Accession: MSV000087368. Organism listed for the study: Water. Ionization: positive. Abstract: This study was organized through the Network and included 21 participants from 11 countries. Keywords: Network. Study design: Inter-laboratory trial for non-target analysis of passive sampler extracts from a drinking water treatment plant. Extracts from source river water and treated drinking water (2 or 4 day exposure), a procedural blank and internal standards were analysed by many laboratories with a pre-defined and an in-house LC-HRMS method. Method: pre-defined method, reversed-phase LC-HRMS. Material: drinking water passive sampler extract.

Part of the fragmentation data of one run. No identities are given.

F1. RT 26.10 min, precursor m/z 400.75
m/e, norm. int.
399.1819, 636
399.1735, 638
385.2346, 999
385.2263, 631
383.3192, 507
327.0733, 715
311.2967, 500
311.2868, 550
283.2686, 594
283.2615, 716
184.8875, 485
109.0998, 551
95.0828, 570
57.0673, 611

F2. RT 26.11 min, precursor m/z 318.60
m/e, norm. int.
313.3335, 277
312.3651, 651
312.3601, 818
312.3552, 651
312.3502, 477
312.3452, 382
312.3378, 436
312.3229, 999
312.3180, 450
311.2967, 300
161.0945, 972
135.0473, 280
135.0424, 446
57.0684, 321

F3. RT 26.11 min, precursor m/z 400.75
m/e, norm. int.
399.1763, 578
385.2401, 767
385.2318, 955
385.2263, 781
327.0810, 898
327.0759, 896
327.0708, 767
311.2917, 529
283.2663, 785
283.2592, 999
184.8894, 528
164.9192, 651
109.0983, 704
57.0684, 588

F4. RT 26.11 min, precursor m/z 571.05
m/e, norm. int.
563.3672, 114
547.3623, 94
547.2310, 110
545.3345, 110
535.2908, 95
534.2811, 419
533.2790, 999
531.3842, 102
531.2677, 139
531.2483, 168
531.2289, 168
523.3571, 150
522.5930, 95
184.8837, 110

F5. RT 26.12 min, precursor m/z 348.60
m/e, norm. int.
340.3932, 249
328.9602, 266
327.0864, 310
327.0813, 538
327.0762, 546
326.9721, 380
326.9670, 711
210.1073, 999
192.0994, 249
184.8877, 268
109.0999, 261
95.0856, 258
73.0440, 273
57.0684, 409

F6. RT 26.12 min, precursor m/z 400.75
m/e, norm. int.
399.1879, 524
399.1795, 680
399.1739, 465
385.2432, 665
385.2322, 999
327.0787, 857
327.0711, 719
311.2970, 437
311.2920, 639
283.2689, 781
283.2618, 963
283.2571, 946
184.8896, 394
109.0999, 395

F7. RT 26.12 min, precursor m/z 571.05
m/e, norm. int.
545.3448, 171
534.2881, 429
534.2817, 386
533.3184, 160
533.3119, 161
533.2795, 999
533.2600, 348
531.2650, 132
531.2521, 191
531.2359, 151
523.3640, 156
522.6031, 147
184.8896, 127
133.0839, 132

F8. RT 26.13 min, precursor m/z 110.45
m/e, norm. int.
93.0420, 243
91.0528, 800
81.0684, 202
80.9724, 416
79.0524, 645
77.0372, 661
69.0684, 212
67.0521, 749
65.0374, 648
64.9254, 234
62.9276, 999
58.0643, 415
55.0536, 969
51.0222, 340

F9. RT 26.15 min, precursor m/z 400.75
m/e, norm. int.
399.1879, 504
399.1794, 675
386.2495, 433
385.2431, 970
385.2376, 827
385.2266, 999
327.0787, 964
327.0736, 606
311.2920, 717
283.2783, 420
283.2641, 833
283.2570, 619
109.1013, 445
57.0684, 511

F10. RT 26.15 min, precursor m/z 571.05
m/e, norm. int.
535.2944, 134
534.3010, 271
534.2913, 265
534.2783, 353
533.2827, 999
531.2649, 144
531.2584, 157
531.2455, 175
523.6048, 177
522.5966, 199
522.5870, 158
515.2735, 159
133.0822, 170
89.0572, 134

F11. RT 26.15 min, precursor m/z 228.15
m/e, norm. int.
215.1283, 677
215.1242, 513
207.0297, 664
109.0984, 485
95.0842, 539
88.0730, 544
83.0470, 448
81.0684, 505
77.0372, 738
69.0672, 512
67.0521, 574
57.0695, 892
57.0674, 990
55.0525, 999

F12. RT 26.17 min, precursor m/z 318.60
m/e, norm. int.
313.3611, 230
313.3313, 205
312.3580, 721
312.3456, 485
312.3282, 807
311.2995, 229
311.1632, 281
310.3095, 135
232.0739, 190
161.0946, 999
135.0409, 607
88.0730, 168
67.0533, 147
57.0706, 269

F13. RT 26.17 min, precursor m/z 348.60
m/e, norm. int.
340.3906, 320
328.9500, 280
327.9654, 329
327.9603, 312
327.0838, 390
327.0762, 468
327.0711, 596
326.9721, 545
326.9645, 776
326.9594, 665
210.1113, 999
210.1073, 834
109.0969, 303
57.0674, 375

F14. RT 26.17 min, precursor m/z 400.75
m/e, norm. int.
399.1795, 573
385.2515, 427
385.2404, 999
385.2322, 870
327.0788, 829
327.0711, 517
311.2970, 516
311.2871, 645
283.2642, 747
283.2595, 786
184.8877, 513
184.8839, 490
109.0984, 433
73.0452, 458

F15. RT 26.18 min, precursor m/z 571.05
m/e, norm. int.
547.3629, 189
545.4039, 175
545.3580, 209
535.2848, 174
534.2979, 180
534.2849, 396
534.2784, 267
533.2957, 471
533.2860, 961
533.2762, 999
533.2601, 248
531.3783, 179
531.2521, 271
522.5935, 263

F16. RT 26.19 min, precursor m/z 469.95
m/e, norm. int.
459.1833, 911
457.3472, 696
457.3232, 460
443.3400, 571
443.3223, 481
443.3075, 458
443.1982, 609
443.1804, 415
441.2999, 999
439.2086, 518
383.1411, 371
327.0839, 411
200.8633, 390
95.0843, 337

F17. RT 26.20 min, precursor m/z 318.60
m/e, norm. int.
312.3754, 287
312.3655, 656
312.3605, 869
312.3531, 618
312.3456, 408
312.3333, 823
312.3258, 756
312.3208, 737
311.2896, 351
311.1633, 467
161.0983, 874
161.0929, 999
135.0425, 633
57.0674, 329

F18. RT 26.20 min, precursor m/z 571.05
m/e, norm. int.
547.2284, 233
545.3385, 227
534.2948, 274
534.2883, 390
534.2819, 439
534.2689, 293
533.2829, 872
533.2700, 999
531.2587, 305
523.5954, 275
522.6129, 227
522.5937, 311
515.2578, 303
184.8916, 251

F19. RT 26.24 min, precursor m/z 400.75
m/e, norm. int.
399.1848, 216
399.1792, 291
399.1736, 273
386.2409, 251
385.2980, 199
385.2374, 999
327.0836, 305
327.0785, 361
311.2942, 282
283.2686, 245
283.2592, 399
164.9210, 204
67.0544, 223
57.0684, 287

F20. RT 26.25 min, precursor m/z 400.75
m/e, norm. int.
399.1792, 227
386.2492, 221
386.2409, 329
386.2354, 260
385.2401, 873
385.2346, 999
385.2126, 227
327.0861, 230
327.0759, 440
327.0709, 218
311.2942, 337
283.2616, 432
109.0983, 245
57.0695, 221

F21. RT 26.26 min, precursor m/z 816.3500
m/e, norm. int.
804.5800, 692
804.5721, 692
739.4980, 705
723.3740, 989
723.3665, 867
707.4913, 732
707.3979, 686
707.3867, 897
707.3755, 999
686.4414, 709
685.4450, 692
685.4230, 765
661.4603, 752
646.4584, 798

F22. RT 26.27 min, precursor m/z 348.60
m/e, norm. int.
340.3904, 375
328.9574, 371
327.9677, 369
327.0811, 584
327.0735, 612
327.0658, 411
326.9744, 384
326.9668, 688
326.9617, 840
210.1112, 999
210.1051, 894
95.0842, 485
57.0673, 613
57.0652, 369

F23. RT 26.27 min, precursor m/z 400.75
m/e, norm. int.
399.1821, 208
399.1765, 272
386.2438, 224
386.2383, 340
385.2346, 999
369.1310, 214
327.0785, 422
311.2869, 231
287.1306, 215
283.2663, 431
283.2616, 391
283.2569, 287
184.8895, 279
109.0998, 226

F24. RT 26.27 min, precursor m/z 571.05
m/e, norm. int.
559.2963, 258
555.3129, 364
547.3658, 428
547.2443, 303
545.3445, 254
534.2781, 565
533.2791, 999
532.2584, 288
531.3908, 273
531.2646, 413
531.2323, 362
523.3701, 256
522.5964, 586
515.2637, 274

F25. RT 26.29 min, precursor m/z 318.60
m/e, norm. int.
313.3660, 320
313.3312, 317
313.3263, 292
312.3604, 813
312.3554, 829
312.3505, 685
312.3455, 414
312.3281, 886
311.2920, 329
311.1657, 398
161.0946, 999
135.0425, 598
88.0730, 268
57.0674, 366

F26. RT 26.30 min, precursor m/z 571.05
m/e, norm. int.
553.3929, 176
553.3796, 186
547.2347, 184
547.2216, 232
545.4005, 169
545.3382, 188
534.2849, 377
533.2827, 999
531.2455, 266
523.5887, 216
523.3478, 174
522.5999, 332
522.5838, 275
513.3951, 245

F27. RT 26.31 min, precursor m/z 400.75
m/e, norm. int.
399.1765, 162
386.2411, 376
385.2485, 562
385.2348, 999
327.0811, 388
327.0761, 246
311.2993, 154
311.2919, 276
283.2664, 255
283.2617, 243
283.2570, 165
184.8895, 191
184.8857, 137
109.0998, 139

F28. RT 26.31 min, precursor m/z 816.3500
m/e, norm. int.
765.4673, 705
749.5107, 763
711.4213, 690
709.3970, 841
709.3896, 954
709.3746, 808
707.3981, 844
675.4848, 947
666.4269, 833
665.4379, 857
665.4307, 999
665.4199, 711
665.4126, 745
663.4152, 681

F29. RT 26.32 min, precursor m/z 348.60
m/e, norm. int.
340.3904, 288
337.2380, 263
328.9677, 327
328.9575, 288
328.0898, 275
328.0797, 264
327.0837, 461
327.0786, 484
326.9720, 491
326.9644, 666
326.9593, 433
210.1072, 999
203.0536, 300
57.0684, 367

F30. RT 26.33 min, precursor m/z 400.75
m/e, norm. int.
386.2409, 240
385.2511, 323
385.2456, 613
385.2346, 999
369.1228, 151
327.0784, 316
327.0708, 196
311.2992, 151
311.2942, 194
311.2892, 231
283.2663, 286
283.2568, 227
109.0983, 154
57.0684, 168

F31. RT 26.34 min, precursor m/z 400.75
m/e, norm. int.
399.1707, 108
386.9282, 102
386.2354, 250
385.2346, 999
383.3110, 102
369.1255, 265
327.0810, 381
326.9693, 137
311.2917, 152
283.2639, 232
184.8875, 167
164.9192, 114
109.1027, 183
81.0708, 109

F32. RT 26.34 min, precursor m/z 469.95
m/e, norm. int.
459.1797, 432
457.3346, 512
443.3454, 329
443.2065, 386
443.1799, 336
442.3026, 270
441.3023, 999
440.1971, 236
439.2051, 306
411.1769, 300
383.1351, 385
369.1228, 377
327.0784, 462
184.8856, 311

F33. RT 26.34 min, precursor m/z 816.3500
m/e, norm. int.
765.4902, 396
749.5065, 432
736.5384, 410
710.3916, 479
709.4079, 556
709.3967, 513
709.3817, 999
709.3668, 455
707.3903, 406
677.4854, 435
665.4268, 652
665.4195, 849
665.4050, 476
647.4187, 402

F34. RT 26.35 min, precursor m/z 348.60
m/e, norm. int.
331.2041, 476
328.9572, 323
328.0844, 363
327.9674, 397
327.9624, 416
327.0884, 357
327.0782, 595
326.9716, 766
326.9666, 927
326.9615, 796
210.1151, 569
210.1069, 999
210.1008, 380
57.0684, 470

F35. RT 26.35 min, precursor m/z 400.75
m/e, norm. int.
386.2462, 213
386.2352, 250
385.2371, 999
385.2123, 197
369.1252, 216
327.0909, 144
327.0808, 513
327.0732, 381
311.2965, 198
287.1280, 144
283.2638, 221
283.2590, 202
184.8874, 175
109.0983, 181

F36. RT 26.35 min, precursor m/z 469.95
m/e, norm. int.
459.1885, 471
459.1704, 527
457.3313, 509
443.3362, 524
443.2121, 646
441.2991, 999
439.2166, 378
439.1990, 363
411.1766, 557
383.1432, 375
369.1252, 673
327.0782, 851
184.8855, 368
71.0836, 302

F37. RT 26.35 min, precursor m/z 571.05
m/e, norm. int.
549.5022, 196
547.3456, 199
547.2274, 236
534.2809, 349
533.2819, 999
531.3839, 214
531.2545, 362
531.2383, 271
523.6009, 280
523.3568, 191
522.6088, 449
522.5959, 488
499.2434, 189
133.0853, 231

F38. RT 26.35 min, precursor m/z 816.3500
m/e, norm. int.
749.4984, 416
736.5418, 416
723.3848, 450
709.4037, 999
709.3926, 561
709.3851, 586
709.3738, 465
707.3973, 707
707.3824, 429
665.4373, 515
665.4191, 662
665.3974, 430
647.4719, 432
133.0821, 541

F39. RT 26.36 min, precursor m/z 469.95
m/e, norm. int.
459.1765, 619
457.3373, 537
457.3193, 692
443.3333, 424
443.2032, 442
442.2994, 329
441.2932, 999
439.1990, 359
411.1738, 573
383.1322, 407
369.1334, 536
369.1226, 557
327.0732, 798
57.0684, 343

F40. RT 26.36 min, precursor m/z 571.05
m/e, norm. int.
561.3928, 214
553.4020, 209
547.3456, 226
534.2809, 443
533.3500, 299
533.2852, 999
531.3936, 424
531.2545, 283
531.2383, 292
523.6073, 370
522.6024, 564
184.8874, 216
164.9173, 242
133.0853, 660

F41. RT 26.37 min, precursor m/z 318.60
m/e, norm. int.
313.3632, 215
313.3309, 196
312.3576, 965
312.3378, 786
312.3253, 830
311.3065, 188
311.2917, 454
311.1654, 274
161.0962, 999
135.0456, 481
71.0836, 207
69.0695, 259
57.0684, 357
55.0546, 227

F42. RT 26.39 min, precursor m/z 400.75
m/e, norm. int.
399.1735, 115
386.2491, 168
386.2381, 216
385.2372, 999
385.2318, 686
369.1335, 139
369.1227, 142
369.1173, 142
327.0809, 304
327.0758, 345
311.2942, 131
283.2615, 140
283.2520, 146
184.8856, 131

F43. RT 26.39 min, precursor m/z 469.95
m/e, norm. int.
459.1766, 439
457.3345, 415
457.3195, 351
443.3364, 564
443.1975, 488
443.1827, 328
442.3084, 271
441.2963, 999
439.2021, 437
411.1711, 472
369.1227, 503
327.0784, 575
164.9210, 275
57.0684, 322

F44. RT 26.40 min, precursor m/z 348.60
m/e, norm. int.
340.4008, 350
328.0847, 416
327.9627, 350
327.0811, 983
327.0760, 899
327.0685, 569
326.9669, 699
326.9593, 570
210.1153, 608
210.1072, 999
184.8876, 348
109.0984, 341
69.0683, 357
57.0684, 581

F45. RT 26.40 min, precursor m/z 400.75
m/e, norm. int.
399.1822, 163
386.2356, 231
385.2596, 117
385.2375, 999
383.3304, 133
383.3140, 134
369.1256, 160
327.0811, 360
327.0710, 278
326.9618, 109
311.2919, 167
283.2593, 183
95.0842, 109
57.0705, 117

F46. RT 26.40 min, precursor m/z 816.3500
m/e, norm. int.
804.4727, 392
765.4634, 345
749.4877, 372
736.5388, 411
723.3629, 682
709.3896, 620
708.3954, 522
708.3842, 347
707.4167, 423
707.4019, 999
707.3943, 728
685.4268, 426
665.4199, 443
665.4126, 349

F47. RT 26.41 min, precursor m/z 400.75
m/e, norm. int.
399.1765, 171
386.2356, 214
386.2273, 171
385.2348, 999
385.2155, 252
369.1230, 192
327.0837, 287
327.0760, 313
311.2944, 193
311.2894, 160
287.1212, 165
283.2688, 211
283.2593, 273
109.0998, 194

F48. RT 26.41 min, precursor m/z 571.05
m/e, norm. int.
553.3795, 544
547.3659, 292
547.2313, 345
545.3414, 240
534.2847, 384
533.2825, 999
531.3878, 310
531.2583, 510
531.2389, 352
523.6111, 283
523.3638, 234
522.5965, 792
184.8876, 250
180.8933, 227

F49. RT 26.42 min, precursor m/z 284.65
m/e, norm. int.
282.2181, 233
279.0903, 326
266.9986, 229
266.9917, 229
250.9674, 341
201.0480, 316
201.0440, 412
201.0401, 333
102.0899, 228
102.0871, 277
88.0729, 377
71.0848, 300
69.0718, 219
57.0694, 999

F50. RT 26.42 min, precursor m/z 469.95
m/e, norm. int.
459.1795, 379
457.3464, 356
457.3284, 355
443.3334, 341
443.1974, 579
442.2994, 294
441.2992, 999
439.2108, 274
411.1739, 272
383.1432, 295
369.1280, 406
369.1172, 285
327.0732, 317
184.8894, 247

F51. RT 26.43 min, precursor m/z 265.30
m/e, norm. int.
257.2712, 148
257.2645, 171
256.2972, 76
256.2837, 104
256.2635, 999
102.0885, 122
95.0814, 81
88.0742, 161
71.0848, 91
71.0824, 110
71.0800, 76
69.0671, 93
57.0694, 413
55.0525, 82

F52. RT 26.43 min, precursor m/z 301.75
m/e, norm. int.
184.8894, 223
161.1033, 384
161.0944, 999
135.0472, 519
135.0439, 677
109.0997, 208
95.0841, 267
95.0814, 260
91.0513, 229
81.0683, 308
69.0683, 253
67.0532, 379
57.0705, 228
57.0684, 390

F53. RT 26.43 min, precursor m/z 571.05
m/e, norm. int.
553.3922, 269
547.2373, 270
534.2939, 269
534.2777, 328
533.2820, 846
531.2546, 356
531.2384, 422
523.6042, 354
523.3569, 346
522.5896, 999
200.8610, 290
184.8855, 436
164.9209, 287
133.0837, 412

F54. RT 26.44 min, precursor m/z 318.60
m/e, norm. int.
313.3630, 238
313.3232, 201
313.2710, 134
312.3598, 999
312.3226, 695
311.2964, 281
311.1676, 280
162.0972, 139
161.0943, 683
135.0439, 575
109.0982, 160
95.0841, 138
57.0683, 221
55.0524, 134

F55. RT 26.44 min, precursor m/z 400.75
m/e, norm. int.
399.1815, 175
399.1675, 128
386.2433, 235
386.2377, 239
385.2534, 174
385.2452, 476
385.2314, 999
369.1197, 151
327.0730, 257
311.2939, 185
283.2613, 210
283.2542, 139
184.8854, 133
109.0982, 152

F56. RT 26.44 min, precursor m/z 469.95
m/e, norm. int.
459.1792, 572
459.1642, 246
457.3401, 357
443.3331, 408
443.1912, 354
442.2962, 442
441.2959, 999
439.1988, 281
383.1402, 260
369.1224, 252
327.0730, 384
200.8569, 245
184.8892, 365
109.0982, 259

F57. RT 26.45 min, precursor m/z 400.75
m/e, norm. int.
386.2322, 233
385.2369, 999
383.3134, 108
369.1197, 161
327.0908, 115
327.0781, 249
326.9664, 133
311.2889, 204
283.2613, 332
184.8835, 162
149.0176, 122
109.0997, 133
81.0682, 112
57.0673, 146

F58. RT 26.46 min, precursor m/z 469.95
m/e, norm. int.
459.1792, 371
457.3491, 429
457.3251, 383
443.3360, 437
443.3065, 288
443.1971, 482
443.1765, 318
442.3021, 517
441.2989, 999
439.2017, 323
383.1402, 354
327.0730, 494
184.8873, 424
57.0683, 326

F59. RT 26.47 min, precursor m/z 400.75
m/e, norm. int.
386.2411, 204
386.2328, 245
386.2273, 130
385.2513, 286
385.2402, 945
385.2320, 999
385.2127, 130
383.3304, 126
327.0786, 225
327.0710, 215
311.2918, 144
283.2735, 132
283.2664, 136
283.2593, 204

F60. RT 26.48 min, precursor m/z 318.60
m/e, norm. int.
313.3286, 337
312.3727, 368
312.3628, 989
312.3578, 919
312.3429, 402
312.3354, 698
312.3280, 981
312.3206, 731
311.2894, 295
311.1631, 307
161.0945, 999
135.0424, 650
57.0705, 348
57.0684, 360

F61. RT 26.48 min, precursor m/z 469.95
m/e, norm. int.
459.1769, 352
457.3528, 234
457.3318, 364
457.3107, 240
443.3308, 447
443.1978, 299
443.1771, 272
442.2998, 324
441.2966, 999
439.2082, 209
383.1435, 264
327.0786, 352
184.8895, 213
57.0684, 203

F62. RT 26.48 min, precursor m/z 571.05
m/e, norm. int.
547.2213, 300
534.2879, 360
533.2954, 462
533.2792, 661
533.2695, 535
531.3812, 340
531.2712, 333
531.2485, 398
531.2421, 323
523.6078, 350
523.5981, 386
522.6028, 999
522.5964, 909
522.5836, 392

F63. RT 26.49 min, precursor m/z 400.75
m/e, norm. int.
386.2466, 139
386.2383, 203
385.2347, 999
369.1229, 146
327.0836, 211
327.0735, 194
311.2993, 140
311.2943, 146
283.2711, 225
283.2640, 228
283.2592, 203
109.0983, 119
95.0828, 126
57.0684, 120

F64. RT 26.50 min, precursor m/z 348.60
m/e, norm. int.
340.3929, 391
331.2095, 355
328.9574, 379
328.0745, 404
327.0785, 596
327.0709, 549
326.9770, 455
326.9719, 640
326.9643, 905
210.1132, 740
210.1071, 999
69.0683, 374
57.0705, 517
57.0684, 593

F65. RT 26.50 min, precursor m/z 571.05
m/e, norm. int.
553.3827, 323
547.3494, 276
534.2845, 401
533.2791, 999
531.3941, 351
531.2549, 489
523.6013, 580
523.3733, 278
522.5900, 889
513.3853, 305
495.2651, 316
184.8895, 330
177.1163, 290
133.0838, 418

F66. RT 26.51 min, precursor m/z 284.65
m/e, norm. int.
279.0978, 338
279.0908, 422
267.0037, 314
266.9991, 438
250.9701, 331
201.0504, 447
201.0444, 442
102.0901, 585
88.0744, 667
71.0814, 357
69.0707, 301
69.0684, 303
57.0685, 999
55.0515, 341

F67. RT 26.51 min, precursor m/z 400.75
m/e, norm. int.
399.1825, 161
386.2470, 196
386.2359, 280
386.2277, 263
385.2379, 795
385.2324, 999
385.2158, 176
327.0764, 385
283.2667, 228
283.2619, 260
283.2572, 166
184.8840, 141
95.0829, 149
57.0695, 150

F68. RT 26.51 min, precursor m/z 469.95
m/e, norm. int.
459.1773, 403
457.3262, 320
443.3342, 290
443.2012, 312
442.3180, 213
442.3062, 356
441.3000, 999
439.2057, 238
411.1718, 223
383.1384, 246
369.1233, 297
327.0789, 274
327.0662, 270
184.8897, 212

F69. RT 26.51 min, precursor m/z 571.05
m/e, norm. int.
563.3846, 291
553.3866, 294
547.4682, 299
547.3697, 341
547.2416, 309
545.4139, 293
534.2787, 426
533.2830, 999
531.3785, 381
531.2394, 448
523.6019, 524
523.3514, 337
522.6002, 995
200.8593, 371

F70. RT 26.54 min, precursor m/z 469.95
m/e, norm. int.
459.1800, 288
457.3379, 268
443.3338, 327
443.1978, 260
443.1831, 217
442.3028, 262
441.2996, 999
439.1995, 190
383.1436, 180
369.1203, 195
327.0786, 298
184.8876, 175
89.0572, 158
57.0684, 174

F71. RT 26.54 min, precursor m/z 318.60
m/e, norm. int.
313.3336, 267
313.3237, 243
312.3603, 810
312.3554, 787
312.3405, 663
312.3306, 718
312.3181, 458
311.1631, 244
311.1582, 255
161.0928, 999
135.0473, 321
135.0441, 419
135.0408, 600
57.0684, 341

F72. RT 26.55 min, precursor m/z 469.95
m/e, norm. int.
459.1830, 202
457.3379, 259
443.3279, 207
443.2156, 189
443.2038, 252
443.1831, 211
442.2940, 313
441.2937, 999
439.2054, 241
411.1714, 215
387.1134, 227
369.1230, 206
327.0761, 336
89.0572, 246

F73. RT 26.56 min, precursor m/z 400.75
m/e, norm. int.
399.1876, 199
386.2409, 242
385.2373, 999
385.2153, 175
327.0886, 159
327.0759, 270
327.0708, 155
311.2942, 186
311.2893, 159
283.2710, 160
283.2616, 184
283.2568, 341
184.8837, 154
57.0694, 235

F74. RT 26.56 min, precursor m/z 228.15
m/e, norm. int.
215.1240, 449
207.0316, 584
121.0991, 385
102.0900, 394
95.0842, 407
91.0514, 375
88.0742, 501
81.0683, 493
79.0523, 450
77.0371, 617
69.0683, 462
67.0521, 378
57.0684, 999
55.0535, 800

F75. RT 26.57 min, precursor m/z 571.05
m/e, norm. int.
563.3639, 283
559.2929, 357
547.3755, 257
547.2343, 291
535.3201, 360
534.2877, 366
533.2888, 661
531.2645, 322
531.2451, 397
523.6076, 490
522.6091, 962
522.5898, 999
515.2540, 339
513.3820, 261

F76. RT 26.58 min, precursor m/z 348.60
m/e, norm. int.
340.3981, 312
340.3929, 339
327.0887, 304
327.0760, 603
326.9668, 696
326.9592, 633
326.9541, 384
210.1152, 463
210.1091, 999
210.1051, 946
203.0536, 316
184.8895, 350
184.8857, 418
57.0684, 603

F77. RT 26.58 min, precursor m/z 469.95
m/e, norm. int.
459.1858, 292
457.3497, 224
457.3347, 273
443.3248, 265
443.1977, 333
442.3056, 302
441.2935, 999
439.2081, 259
411.1884, 212
411.1627, 202
383.1462, 200
369.1255, 264
327.0760, 476
184.8857, 202

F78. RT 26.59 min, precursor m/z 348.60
m/e, norm. int.
340.4007, 267
331.2145, 273
328.9625, 345
328.9548, 271
327.9651, 322
327.9601, 351
327.0785, 610
326.9668, 815
326.9617, 657
210.1091, 999
121.0991, 274
109.0998, 331
73.0463, 273
57.0684, 532

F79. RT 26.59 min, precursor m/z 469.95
m/e, norm. int.
459.1798, 260
457.3286, 233
443.3455, 144
443.3307, 184
443.2006, 242
442.2968, 281
441.2965, 999
439.1993, 179
411.1826, 219
383.1462, 163
369.1255, 221
327.0760, 498
185.8891, 170
184.8857, 250

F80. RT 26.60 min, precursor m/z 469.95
m/e, norm. int.
459.1799, 389
457.3317, 180
443.3337, 201
443.3159, 195
443.1830, 278
442.3027, 364
441.2965, 999
439.2082, 231
439.1964, 180
383.1407, 188
369.1229, 278
327.0760, 395
184.8895, 185
85.1013, 177

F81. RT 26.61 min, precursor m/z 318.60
m/e, norm. int.
313.3634, 256
313.3361, 229
312.3652, 624
312.3578, 781
312.3503, 489
312.3454, 443
312.3379, 433
312.3329, 541
312.3280, 999
311.2968, 279
311.1631, 304
161.0927, 932
135.0408, 440
89.0611, 241

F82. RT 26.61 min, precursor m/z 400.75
m/e, norm. int.
386.2355, 226
385.2457, 384
385.2347, 999
385.2264, 484
327.0811, 339
327.0760, 377
327.0709, 337
311.2918, 271
283.2687, 324
283.2569, 242
109.0983, 224
95.0815, 274
89.0585, 213
57.0684, 229

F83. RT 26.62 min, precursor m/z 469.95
m/e, norm. int.
459.1829, 323
457.3347, 220
443.3337, 287
443.1977, 282
442.3027, 372
441.2965, 999
439.1994, 338
411.1742, 196
383.1462, 213
369.1337, 304
369.1175, 256
327.0760, 407
184.8876, 238
164.9210, 183

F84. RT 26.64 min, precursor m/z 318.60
m/e, norm. int.
313.3660, 215
313.3263, 210
312.3579, 699
312.3306, 999
311.2920, 251
311.1656, 261
215.0254, 133
162.0939, 154
161.0928, 674
135.0425, 383
109.1013, 114
95.0829, 145
71.0825, 158
57.0705, 244

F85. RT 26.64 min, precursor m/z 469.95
m/e, norm. int.
463.3407, 205
459.1771, 400
457.3319, 204
443.3339, 235
443.3014, 242
443.2038, 191
443.1802, 330
442.3059, 349
441.3026, 999
439.2084, 205
369.1257, 248
327.0736, 457
200.8632, 275
89.0572, 188

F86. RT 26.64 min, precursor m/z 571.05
m/e, norm. int.
565.3652, 233
551.3308, 251
547.2248, 259
534.2751, 305
533.2891, 578
531.3879, 233
531.2552, 246
531.2390, 263
523.6048, 390
522.5999, 999
517.3564, 248
515.2639, 252
513.3951, 306
184.8839, 314

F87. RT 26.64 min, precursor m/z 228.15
m/e, norm. int.
215.1241, 554
215.1200, 623
207.0337, 643
207.0276, 516
190.9958, 500
93.0704, 504
81.0696, 593
79.0536, 640
77.0371, 662
71.0848, 531
69.0695, 549
67.0532, 538
57.0684, 999
55.0536, 894

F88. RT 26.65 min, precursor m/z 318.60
m/e, norm. int.
313.3311, 311
312.3603, 865
312.3528, 742
312.3429, 564
312.3280, 999
312.3181, 559
311.2993, 315
311.2918, 377
311.1656, 347
311.1581, 285
161.0981, 865
161.0928, 999
135.0424, 696
57.0684, 444

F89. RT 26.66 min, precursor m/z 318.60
m/e, norm. int.
313.3709, 320
313.3286, 343
313.2740, 155
312.3628, 852
312.3330, 893
311.2968, 401
311.1631, 267
161.0945, 999
135.0408, 509
109.0984, 208
95.0842, 164
81.0658, 209
71.0836, 182
57.0684, 365

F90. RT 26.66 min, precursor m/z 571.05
m/e, norm. int.
533.2889, 420
533.2759, 484
533.2565, 261
531.2582, 235
531.2518, 251
523.6110, 242
523.6046, 353
523.5981, 353
523.5917, 376
523.5853, 297
522.6157, 475
522.6061, 999
522.5964, 943
517.3658, 258

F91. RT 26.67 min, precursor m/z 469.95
m/e, norm. int.
459.1919, 158
459.1739, 238
457.3377, 219
444.2032, 141
443.3249, 304
443.1978, 231
442.2998, 259
441.2936, 999
439.2053, 226
383.1518, 160
369.1283, 140
327.0735, 222
184.8857, 164
57.0663, 149
